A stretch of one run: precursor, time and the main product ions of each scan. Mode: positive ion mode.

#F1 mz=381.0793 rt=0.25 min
381.0800: 100
204.0933: 5
143.0199: 3
109.0342: 3

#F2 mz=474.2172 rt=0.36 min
405.0767: 1
221.0237: 1
187.1515: 1
174.0441: 1
170.0695: 1
163.0586: 4
145.0490: 6
133.1053: 10
133.0564: 2
132.1398: 2
132.1017: 100
132.0745: 4
127.0389: 3
115.0393: 1
109.0338: 2
103.0362: 1
97.0851: 1
97.0276: 2
88.0403: 3
87.0933: 1
86.0967: 31
85.0272: 2

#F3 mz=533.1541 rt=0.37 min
381.0707: 6
364.0902: 3
363.0922: 6
362.0956: 100
353.0898: 37
344.0862: 12
332.0816: 4
323.0806: 3
321.0468: 13
281.0699: 25
279.0383: 9
273.0629: 3
272.0637: 42
263.0590: 27
261.0295: 7
254.0508: 3
251.0593: 4
242.0556: 4
200.0438: 24
191.0382: 38
182.0344: 13
127.0388: 2

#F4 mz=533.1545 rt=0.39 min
381.0712: 6
363.0986: 5
363.0567: 6
362.0962: 100
354.0916: 2
353.0910: 44
344.0848: 13
332.0843: 5
321.0511: 21
281.0696: 23
279.0391: 10
272.0646: 42
263.0591: 23
261.0281: 9
251.0666: 2
227.0521: 2
209.0487: 3
200.0431: 26
191.0384: 42
182.0332: 20
170.0317: 4
152.0209: 2

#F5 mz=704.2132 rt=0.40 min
366.1086: 7
365.1049: 100
363.0998: 3
362.0967: 32
353.0911: 6
343.1223: 2
325.1127: 6
281.0697: 2
272.0657: 3
164.0652: 1
163.0596: 15
145.0492: 6
127.0387: 1

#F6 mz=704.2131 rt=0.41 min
366.1085: 6
365.1052: 100
363.0985: 3
362.0963: 33
353.0912: 5
344.0873: 1
343.1218: 1
325.1133: 5
281.0695: 3
272.0654: 2
164.0629: 1
163.0596: 13
145.0498: 5
127.0384: 1

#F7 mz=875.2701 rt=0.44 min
534.1570: 2
533.6557: 6
533.1527: 12
364.0946: 2
363.0995: 8
362.0970: 100
353.0905: 4
281.0728: 1

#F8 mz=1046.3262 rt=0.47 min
704.2195: 1
702.7280: 1
535.1669: 1
534.6613: 3
534.1615: 5
533.6588: 19
533.1538: 44
366.1322: 1
365.1039: 16
364.0899: 1
363.0973: 9
362.0973: 100
360.1538: 1
353.0959: 2
344.1225: 2
343.1217: 4
325.1131: 7
163.0598: 4

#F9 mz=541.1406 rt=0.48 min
456.0602: 12
398.0410: 23
397.0444: 51
395.0561: 9
379.0349: 27
370.0780: 10
337.0197: 37
301.0005: 13
295.0092: 29
294.0041: 11
288.9960: 13
278.0023: 16
277.0010: 100
271.0443: 19
234.9901: 23
216.9798: 18
198.9689: 23
190.0186: 14
174.9686: 10
163.0579: 10
145.0659: 11
145.0478: 23

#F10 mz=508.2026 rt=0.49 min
365.1044: 14
279.0354: 1
203.0533: 2
186.0774: 2
182.0311: 4
168.0639: 2
167.0903: 10
166.1211: 2
166.0859: 85
163.0604: 4
150.0587: 2
149.0598: 11
147.0607: 1
145.0515: 3
138.0553: 3
131.0489: 7
127.0395: 5
121.0854: 8
120.1090: 5
120.0806: 100
103.0548: 5
97.0278: 2

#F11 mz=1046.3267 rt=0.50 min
704.2047: 1
702.2320: 1
535.1647: 2
534.6578: 1
534.1584: 6
533.6575: 19
533.1555: 42
366.1311: 1
365.1051: 9
364.0858: 2
363.0969: 5
362.0963: 100
360.1509: 2
353.0913: 2
343.1215: 4
325.1093: 4
163.0618: 5

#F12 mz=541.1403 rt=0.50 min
456.0648: 12
398.0434: 20
397.0424: 80
380.0307: 12
379.0349: 52
361.0796: 9
337.0230: 42
319.0097: 13
296.0187: 10
295.0136: 36
280.0460: 18
279.0018: 18
278.0047: 17
276.9994: 100
226.0312: 9
199.0191: 9
198.9703: 12
186.9796: 9
186.9637: 12
170.0833: 9
163.0652: 11
127.0387: 10

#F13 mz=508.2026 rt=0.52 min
366.1135: 5
365.1625: 2
365.1068: 21
362.0927: 3
347.0931: 4
279.0381: 4
261.0328: 3
168.1000: 2
167.0896: 8
166.0856: 92
163.0622: 3
149.0592: 7
131.0627: 3
131.0453: 3
127.0395: 3
121.0829: 7
120.0798: 100
119.9089: 2
107.0508: 3
104.0626: 2
103.0522: 4
97.0299: 2

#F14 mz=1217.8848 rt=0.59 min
876.2987: 7
729.1864: 2
705.2291: 8
704.7141: 3
704.2117: 10
702.2565: 2
534.6585: 3
534.1548: 18
533.6527: 29
533.1552: 83
512.1927: 3
367.1432: 3
366.1414: 3
365.1082: 18
364.0969: 3
363.0969: 10
362.0959: 100
360.1457: 9
343.1162: 6
326.1147: 3
325.1181: 6
163.0588: 2

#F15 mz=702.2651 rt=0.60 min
365.1067: 13
364.0984: 2
363.0994: 4
362.0973: 100
354.0977: 2
353.0916: 20
344.0826: 3
343.1233: 6
326.1171: 2
325.1124: 11
321.0446: 2
281.0695: 7
272.0644: 9
263.0585: 4
200.0486: 2
191.0381: 4
181.0715: 2
164.0619: 3
163.0607: 35
146.0534: 2
145.0487: 10
91.0396: 3

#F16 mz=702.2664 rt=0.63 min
365.1097: 23
363.1013: 10
362.0971: 100
354.0969: 2
353.0931: 19
344.0784: 2
343.1229: 5
332.0935: 2
326.1168: 2
325.1136: 16
321.0497: 2
281.0677: 8
272.0662: 9
263.0615: 4
200.0441: 3
191.0385: 3
181.0698: 2
164.0622: 4
163.0601: 45
146.0537: 2
145.0491: 16
127.0385: 2

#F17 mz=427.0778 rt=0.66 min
365.1092: 15
363.0561: 8
321.0431: 8
307.0260: 8
297.0500: 15
279.0392: 100
261.0244: 62
254.0302: 7
237.0293: 47
219.0197: 11
213.1173: 8
203.0249: 8
201.0174: 9
200.0423: 9
195.0173: 8
189.0058: 15
177.0139: 10
170.9954: 14
158.9976: 11
145.0131: 7
124.9911: 7
98.9772: 8

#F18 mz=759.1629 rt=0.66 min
603.1493: 45
484.1104: 11
483.1031: 100
467.0384: 6
442.0949: 7
437.0791: 10
436.0593: 7
435.0565: 57
419.0486: 7
418.0581: 7
417.0418: 10
393.1704: 6
393.0615: 7
365.1022: 12
337.0340: 6
323.0432: 7
322.0539: 12
321.0504: 50
280.0352: 6
279.0359: 33
261.0304: 19
147.1211: 6

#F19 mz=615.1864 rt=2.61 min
561.3662: 3
537.0042: 5
518.9952: 3
503.5132: 3
450.9037: 4
442.8822: 4
429.9305: 3
406.9911: 3
371.0641: 6
368.9786: 4
351.0501: 3
338.1105: 26
337.1035: 100
301.0733: 12
279.0861: 3
250.1875: 4
241.0662: 3
208.0085: 4

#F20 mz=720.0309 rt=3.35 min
693.0677: 56
683.0524: 35
649.7034: 37
649.3694: 34
634.3400: 25
588.6833: 31
582.3215: 26
576.5862: 42
575.9304: 59
477.2228: 36
382.2526: 44
371.2227: 31
298.1738: 53
227.1134: 27
211.1442: 100
199.1023: 26
183.1488: 72
175.1194: 54
157.1091: 28
156.0732: 35
129.1023: 35
112.0853: 39

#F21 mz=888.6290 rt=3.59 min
836.3953: 7
771.5889: 6
751.3530: 6
694.7575: 7
627.9383: 7
596.7697: 8
556.4359: 6
348.1544: 7
287.1807: 28
286.1762: 100
277.1209: 7
240.1385: 12
219.1161: 13
211.1443: 19
201.0898: 8
197.1283: 8
192.1235: 7
191.1164: 14
189.1209: 9
183.1487: 20
121.9886: 6
120.0801: 12

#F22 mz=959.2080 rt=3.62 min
887.9485: 4
859.4088: 5
858.9061: 10
858.6605: 4
858.4249: 5
858.3861: 3
787.8882: 4
787.6306: 3
764.6804: 4
729.3695: 4
629.3283: 3
542.2328: 4
385.2466: 6
372.1754: 4
337.1093: 4
287.1842: 7
286.1744: 100
212.1462: 14
211.1423: 25
189.1209: 8
184.1502: 6
183.1500: 29

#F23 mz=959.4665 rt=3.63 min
931.4137: 3
896.8500: 3
858.8908: 4
858.6589: 4
858.3968: 6
830.6249: 3
830.3740: 5
830.1409: 3
826.3922: 4
808.0114: 3
385.2495: 5
287.1798: 13
286.1743: 100
270.1489: 3
212.1526: 3
211.1449: 27
190.1233: 3
189.1219: 7
184.1543: 3
183.1493: 28
143.1185: 4
86.0987: 5

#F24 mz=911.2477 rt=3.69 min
906.4155: 6
831.0529: 5
826.3851: 6
808.0272: 5
797.4360: 5
748.9255: 6
711.3477: 5
637.8352: 5
529.2678: 6
385.2460: 13
314.1440: 5
287.1805: 18
286.1762: 100
261.1570: 17
234.1674: 7
233.1673: 8
211.1452: 23
191.1227: 8
189.1251: 8
183.1730: 5
183.1464: 10
120.0790: 12

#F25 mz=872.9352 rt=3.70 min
843.4377: 6
823.3879: 6
816.4561: 8
787.2259: 8
778.1897: 7
743.3742: 7
521.8149: 6
313.1849: 6
287.1775: 9
286.1757: 100
244.0933: 13
240.1404: 14
227.0963: 6
211.1446: 45
189.1204: 10
183.1498: 28
181.0614: 7
157.1312: 61
129.1008: 13
113.0726: 9
101.0953: 6
86.0949: 6

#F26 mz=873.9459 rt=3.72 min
841.4100: 8
786.9049: 11
557.3472: 11
496.2617: 8
459.2534: 8
350.2194: 9
287.1772: 17
286.1773: 100
244.0921: 11
226.0824: 8
211.1462: 39
204.0850: 10
189.1245: 9
187.1444: 9
183.1486: 30
168.0639: 11
158.1352: 14
157.1338: 25
144.0666: 8
138.0519: 12
121.0641: 8
86.0975: 21

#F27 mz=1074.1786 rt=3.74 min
1048.8525: 5
979.8037: 7
957.6478: 5
940.7777: 5
940.4727: 6
940.0948: 7
902.3979: 5
896.3763: 7
875.0818: 6
870.4110: 6
868.9857: 7
867.4189: 5
846.0460: 9
775.0096: 6
768.6537: 5
686.8522: 5
615.7587: 5
287.1747: 20
286.1762: 100
244.0950: 10
211.1441: 19
183.1464: 22

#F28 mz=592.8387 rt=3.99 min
583.3636: 12
582.3572: 28
507.2272: 22
444.2406: 39
410.1744: 14
341.1460: 20
339.2032: 20
286.1443: 12
268.1316: 13
245.1297: 17
244.1648: 54
227.1214: 12
226.1181: 100
217.1335: 43
214.1591: 14
198.1258: 19
197.1295: 27
197.1035: 15
185.0922: 13
171.1101: 22
129.1020: 25
120.0813: 44

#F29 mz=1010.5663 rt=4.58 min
862.4738: 46
729.4038: 36
622.3887: 39
572.8286: 62
572.3274: 32
566.3217: 32
509.3067: 48
464.2240: 34
448.2266: 34
426.2327: 34
415.2610: 32
396.2227: 70
325.1875: 100
298.1763: 45
280.1659: 45
230.1149: 33
211.1433: 51
205.1195: 40
197.1291: 43
183.1472: 45
169.1325: 88
143.1170: 51

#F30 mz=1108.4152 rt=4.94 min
879.5196: 7
781.4222: 8
780.4250: 21
697.3702: 7
598.3012: 11
555.3178: 7
534.3645: 7
470.2380: 8
437.2613: 7
436.2567: 23
408.2569: 21
356.1936: 7
346.1798: 26
345.1761: 100
327.1704: 11
325.2322: 7
248.1257: 11
227.1205: 9
226.1196: 68
211.1460: 9
183.1501: 20
110.0702: 9

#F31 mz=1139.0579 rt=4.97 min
1059.6187: 16
946.5176: 16
862.4564: 27
511.2870: 18
440.2495: 15
436.2547: 31
388.1647: 16
366.1491: 14
342.1946: 16
341.1809: 39
327.1677: 16
226.1563: 18
226.1156: 100
212.1465: 15
211.1460: 35
204.0877: 27
198.1280: 14
197.1315: 20
183.1472: 38
136.0789: 14
121.0838: 13
101.0738: 20

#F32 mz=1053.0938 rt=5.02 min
624.3708: 16
598.3008: 14
511.2932: 11
507.2228: 11
453.2452: 11
448.2314: 11
436.2549: 25
410.2381: 11
354.1765: 17
327.1625: 13
324.2256: 13
323.1719: 32
227.1204: 16
226.1550: 15
226.1184: 100
211.1433: 39
204.0890: 11
199.1054: 13
198.1237: 19
197.1272: 12
183.1475: 54
110.0693: 14

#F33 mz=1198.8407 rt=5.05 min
946.5304: 22
688.3782: 25
687.8791: 35
687.3792: 48
640.3860: 17
624.3719: 25
598.3037: 34
572.8214: 23
511.2838: 29
470.2538: 25
436.2521: 57
422.2357: 18
408.2700: 20
327.1645: 25
323.1686: 34
309.1609: 18
226.1179: 100
211.1437: 48
198.1242: 29
183.1487: 45
136.0747: 20
115.0846: 20

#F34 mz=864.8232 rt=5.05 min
697.3663: 19
640.8767: 19
640.3730: 38
511.2884: 34
507.2256: 25
453.2397: 21
436.2511: 31
396.2168: 20
355.1758: 19
354.1768: 35
323.1710: 35
226.1573: 34
226.1179: 100
217.1318: 26
212.1423: 22
211.1441: 66
205.1156: 24
198.1206: 31
184.1501: 19
183.1493: 68
115.0848: 21
86.0975: 21

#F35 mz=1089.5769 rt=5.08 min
776.4727: 10
663.4243: 10
470.2429: 13
465.2126: 11
453.2436: 15
436.2548: 24
388.1621: 10
354.1762: 14
339.1976: 13
327.1637: 16
323.1689: 16
245.1301: 12
226.1534: 16
226.1182: 100
217.1372: 10
211.1438: 39
198.1245: 14
197.1276: 14
183.1488: 33
169.1330: 14
115.0875: 15
110.0717: 11

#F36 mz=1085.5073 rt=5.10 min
1059.5989: 11
640.3765: 15
624.3769: 19
598.3048: 13
533.3042: 10
453.2483: 16
448.2331: 11
436.2502: 25
426.2385: 13
323.1698: 17
309.1570: 12
280.1648: 12
243.1437: 10
228.1304: 14
227.1244: 11
226.1536: 11
226.1201: 100
217.1329: 11
212.1447: 11
211.1441: 33
198.1237: 25
183.1484: 48

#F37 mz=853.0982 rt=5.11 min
753.4444: 18
640.3762: 22
624.3656: 24
604.3253: 18
598.3160: 22
511.2878: 19
507.2265: 26
470.2375: 17
436.2551: 22
365.2079: 17
354.1780: 31
339.2011: 23
325.1863: 25
323.1721: 24
309.1520: 21
226.1535: 18
226.1183: 100
217.1335: 24
211.1434: 45
198.1250: 21
183.1488: 62
110.0720: 20

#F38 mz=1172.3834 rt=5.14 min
1143.6543: 16
1059.6080: 18
946.5325: 12
729.4091: 11
624.3671: 12
598.3090: 23
511.2866: 15
453.2434: 16
436.2565: 39
354.1817: 17
339.2028: 12
327.1717: 21
324.2294: 11
323.1753: 21
309.1588: 13
226.1578: 23
226.1176: 100
217.1342: 11
211.1439: 32
203.1239: 11
198.1268: 13
183.1488: 32

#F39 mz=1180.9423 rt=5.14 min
1059.6224: 17
697.3672: 20
624.3740: 20
598.3053: 21
511.2878: 34
436.2537: 51
410.2422: 19
354.1819: 25
341.1748: 16
339.2004: 21
327.1644: 26
323.1769: 29
309.1519: 29
252.1137: 21
231.1156: 21
227.1166: 20
226.1185: 100
211.1462: 49
203.1201: 17
198.1217: 45
183.1490: 50
169.1326: 24

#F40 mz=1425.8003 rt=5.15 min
1190.6581: 13
1189.9312: 11
1059.6139: 14
697.3674: 12
625.3752: 12
624.3633: 33
598.2972: 21
511.2918: 21
470.2427: 16
437.2531: 17
436.2558: 55
408.2586: 14
339.1986: 16
327.1649: 23
323.1761: 20
309.1601: 11
226.1565: 11
226.1177: 100
211.1441: 31
198.1219: 21
183.1510: 31
104.0525: 13

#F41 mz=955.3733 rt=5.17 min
624.3758: 20
598.2929: 15
461.2364: 14
436.2509: 27
354.1770: 30
340.1949: 25
339.2074: 16
327.1643: 19
323.1758: 16
318.1530: 20
245.1293: 16
226.1571: 19
226.1179: 100
226.0822: 16
211.1424: 47
203.1193: 14
198.1203: 19
197.1284: 19
183.1481: 36
169.1284: 17
136.0796: 22
84.0438: 18

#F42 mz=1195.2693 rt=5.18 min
1143.6497: 22
697.3688: 19
624.3719: 27
598.3042: 26
511.2839: 28
470.2438: 18
436.2512: 42
399.2218: 37
381.2111: 50
371.2303: 25
354.1771: 18
339.2013: 16
327.1657: 17
323.1730: 25
286.1398: 39
268.1295: 34
257.1219: 16
226.1556: 18
226.1175: 100
211.1437: 30
205.1177: 16
183.1496: 42

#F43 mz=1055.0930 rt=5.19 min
624.3704: 36
598.3043: 28
511.2866: 19
507.2240: 19
470.2422: 18
453.2435: 23
436.2532: 44
354.1761: 26
339.2005: 21
327.1656: 25
325.1873: 18
323.1711: 39
231.1153: 21
226.1534: 21
226.1187: 100
211.1437: 48
203.1216: 52
198.1234: 21
197.1272: 20
183.1489: 53
169.1330: 29
155.1159: 21

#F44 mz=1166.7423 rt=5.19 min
1143.6471: 36
1060.6224: 20
1059.6190: 32
1016.5713: 15
1016.0721: 15
753.4416: 15
624.3636: 25
598.3008: 24
511.2870: 30
507.2193: 21
470.2446: 33
452.2800: 18
436.2526: 47
422.2406: 21
408.2258: 15
354.1768: 22
323.1724: 33
227.1221: 19
226.1540: 23
226.1174: 100
211.1443: 38
183.1480: 55

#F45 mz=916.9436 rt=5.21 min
697.3682: 24
640.3671: 26
624.3769: 23
583.8326: 17
511.2876: 18
507.2227: 21
487.2650: 17
470.2464: 15
453.2424: 15
436.2557: 24
354.1771: 46
327.1651: 16
325.1903: 16
323.1706: 34
227.1199: 15
226.1542: 16
226.1178: 100
212.1428: 15
211.1442: 45
198.1238: 21
183.1502: 54
169.1317: 15

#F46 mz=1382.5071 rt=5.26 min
1365.7404: 26
1364.7368: 61
1363.7236: 100
1285.7010: 29
1284.7037: 30
1167.6115: 30
961.4792: 30
736.3660: 28
584.3068: 23
578.2970: 46
566.3370: 31
473.2426: 24
465.2125: 30
460.2152: 25
453.2426: 29
410.2377: 41
367.2321: 47
318.1432: 29
268.1685: 50
244.1670: 26
226.1219: 35
211.1455: 27

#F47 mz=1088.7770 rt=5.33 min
624.3699: 34
598.3055: 23
568.3043: 14
511.2972: 14
470.2365: 18
453.2457: 27
436.2588: 25
400.2310: 17
399.2197: 26
383.2181: 14
381.2159: 17
354.1777: 29
323.1711: 23
268.1302: 20
226.1171: 100
211.1457: 40
184.1529: 22
183.1502: 53
169.1354: 20
136.0781: 16
130.0669: 16
84.0441: 15

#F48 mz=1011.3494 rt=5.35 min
862.4528: 15
846.4424: 14
624.3767: 23
604.3353: 14
511.2830: 24
480.3260: 14
422.2467: 14
410.2430: 15
340.1638: 16
339.2390: 15
323.1746: 14
299.2083: 18
282.1800: 20
268.1645: 18
226.1183: 100
211.1430: 71
199.1832: 15
198.1232: 17
183.1485: 51
129.0647: 17
115.0856: 19
110.0731: 16

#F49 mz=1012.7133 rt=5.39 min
933.5082: 14
905.4593: 12
710.9175: 13
677.3996: 11
624.3699: 15
578.2910: 14
511.2849: 11
436.2419: 18
422.2463: 13
410.2367: 14
355.1739: 13
354.1748: 25
339.2041: 14
337.1005: 13
323.1801: 15
227.1188: 14
226.1179: 100
211.1454: 19
200.1464: 13
183.1491: 32
169.0959: 24
115.0844: 11

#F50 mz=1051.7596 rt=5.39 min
946.5510: 14
509.3050: 14
507.2270: 15
470.2378: 26
436.2556: 36
410.2428: 16
354.1751: 31
339.2023: 19
324.1813: 16
323.1743: 17
280.1629: 22
268.1625: 18
226.1546: 15
226.1183: 100
211.1437: 40
205.1168: 16
203.1200: 17
198.1213: 29
197.1274: 44
183.1483: 56
169.1328: 25
101.0694: 14

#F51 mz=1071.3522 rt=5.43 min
640.3632: 16
624.3657: 19
598.2980: 14
587.3348: 14
511.2914: 17
507.2252: 18
453.2486: 18
436.2570: 22
425.2525: 15
355.1850: 14
339.2073: 19
328.1673: 14
327.1681: 22
323.1778: 31
257.1217: 16
252.1065: 14
226.1194: 100
211.1413: 64
205.1167: 17
198.1225: 21
183.1485: 34
129.1095: 16

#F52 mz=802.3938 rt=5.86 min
783.2040: 3
766.3918: 5
736.1356: 3
556.3009: 9
539.9291: 3
489.1344: 3
469.7512: 3
466.1281: 3
448.1186: 4
446.8783: 3
350.1729: 3
350.1414: 3
338.2808: 20
337.2730: 100
268.0589: 8
250.0471: 4
220.0402: 27
185.0781: 3
164.1543: 3
152.0705: 6
107.0768: 3
101.0716: 3

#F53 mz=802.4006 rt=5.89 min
686.9581: 3
607.5753: 3
588.8121: 3
587.3096: 3
557.3109: 6
556.3016: 6
514.9310: 3
505.3228: 3
456.0122: 3
448.1226: 4
430.1139: 3
338.2760: 19
337.3365: 5
337.2738: 100
268.0561: 4
250.0510: 5
233.1447: 3
221.0407: 3
220.0351: 19
211.1458: 4
142.0234: 3
84.0417: 3

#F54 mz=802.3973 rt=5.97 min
802.3981: 6
766.3880: 9
604.3164: 6
587.3176: 4
586.3116: 16
569.2891: 5
568.2936: 6
557.3099: 19
556.3016: 73
538.2928: 19
368.1483: 4
338.2746: 25
337.2742: 100
294.0693: 4
263.2315: 4
220.0369: 15
188.0900: 7
184.0708: 4
170.0804: 6
152.0716: 19
140.0736: 5
122.0615: 12

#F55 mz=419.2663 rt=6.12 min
411.9700: 3
375.1814: 3
353.1982: 4
295.2069: 4
285.0650: 4
284.1439: 6
284.0989: 3
283.1413: 6
282.0642: 3
282.0100: 4
273.1353: 3
266.1356: 17
265.1313: 100
254.9041: 4
248.1205: 10
247.1209: 71
230.1094: 4
229.1072: 8
211.1048: 9
186.9120: 3
179.9967: 3
174.0220: 4

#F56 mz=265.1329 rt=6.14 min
265.1314: 100
259.8287: 4
254.0441: 4
247.2449: 4
247.1230: 56
247.0840: 6
238.9081: 4
233.1053: 4
229.1102: 19
213.0924: 5
211.0984: 25
187.0689: 3
177.0507: 5
165.0012: 4
149.0165: 4
137.0722: 3
133.0202: 3
122.0636: 6

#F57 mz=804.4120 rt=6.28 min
804.4108: 16
768.3916: 12
666.9811: 8
606.3317: 6
589.3302: 5
588.3319: 6
559.3224: 29
558.3200: 61
541.2980: 5
540.3073: 21
516.0873: 5
495.4975: 5
366.1337: 5
340.2938: 17
339.2880: 100
226.1129: 5
220.0359: 12
188.0949: 5
184.0742: 12
152.0680: 18
124.0748: 5
122.0588: 5

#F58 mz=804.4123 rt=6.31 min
804.4211: 12
588.3269: 16
560.3296: 8
559.3246: 14
558.3201: 88
542.3632: 8
541.3117: 11
540.3109: 20
480.3049: 14
471.1609: 9
368.1573: 13
341.2908: 8
339.2887: 100
294.0711: 24
293.2127: 8
268.0540: 12
220.0376: 14
184.0732: 18
152.0683: 11
140.0728: 9
122.0760: 8
106.0682: 10

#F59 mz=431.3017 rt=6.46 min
350.1971: 8
349.1888: 90
332.1824: 13
331.1812: 82
313.1727: 6
294.1922: 21
293.1637: 42
276.1546: 9
275.1524: 100
257.2110: 19
257.1401: 30
239.1321: 17
224.0473: 11
223.0499: 84
212.1175: 7
203.1108: 52
183.1744: 12
167.0223: 53
149.0121: 26
131.0024: 24
112.0286: 20
95.0844: 8

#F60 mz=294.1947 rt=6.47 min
279.1503: 7
276.1584: 8
275.9892: 6
275.1521: 100
273.1349: 5
257.2056: 7
257.1438: 69
243.1258: 7
239.1345: 36
223.0491: 14
203.1477: 5
185.0314: 9
171.0132: 7
167.0214: 60
153.0021: 6
149.0113: 57
130.9997: 27
123.1186: 6
116.9830: 7
109.0965: 12
109.0394: 6
99.0233: 7

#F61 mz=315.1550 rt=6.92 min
299.1536: 8
297.1618: 7
296.1599: 7
294.1676: 10
293.1596: 16
291.1283: 8
276.1573: 13
275.1512: 100
271.1006: 8
257.1440: 35
239.1296: 30
210.0013: 8
209.8928: 8
187.0633: 7
185.0523: 7
177.0638: 7
151.0139: 10
150.0642: 7
149.0594: 34
105.0343: 16
91.0500: 7
81.0704: 8

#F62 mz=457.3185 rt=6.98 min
395.0417: 2
353.2004: 3
338.2108: 2
337.2053: 3
335.1921: 3
311.1753: 8
295.0305: 3
294.1707: 8
293.1613: 55
288.1776: 3
277.1862: 8
276.1563: 14
275.3392: 4
275.1534: 100
273.0592: 2
258.1463: 5
257.1402: 26
243.1647: 2
243.1343: 3
239.1341: 10
183.9541: 3
102.9700: 2

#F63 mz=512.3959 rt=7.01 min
512.3958: 12
473.2064: 6
447.2980: 6
404.3045: 7
403.7955: 6
365.1078: 6
363.8215: 7
362.8926: 6
343.1867: 8
341.2139: 9
337.2084: 15
319.1946: 10
313.2992: 7
312.2889: 100
273.1076: 6
256.2292: 7
255.2327: 48
239.1379: 7
190.9634: 6
183.1772: 8
136.9106: 6
123.1177: 18

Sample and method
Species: Homo sapiens
MS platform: maXis
Material: breast milk
Clinical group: healthy
Method: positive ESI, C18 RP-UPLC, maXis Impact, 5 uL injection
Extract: methanol-water (4:1)
Keywords: breast milk, GNPS, SEED CMI
Repository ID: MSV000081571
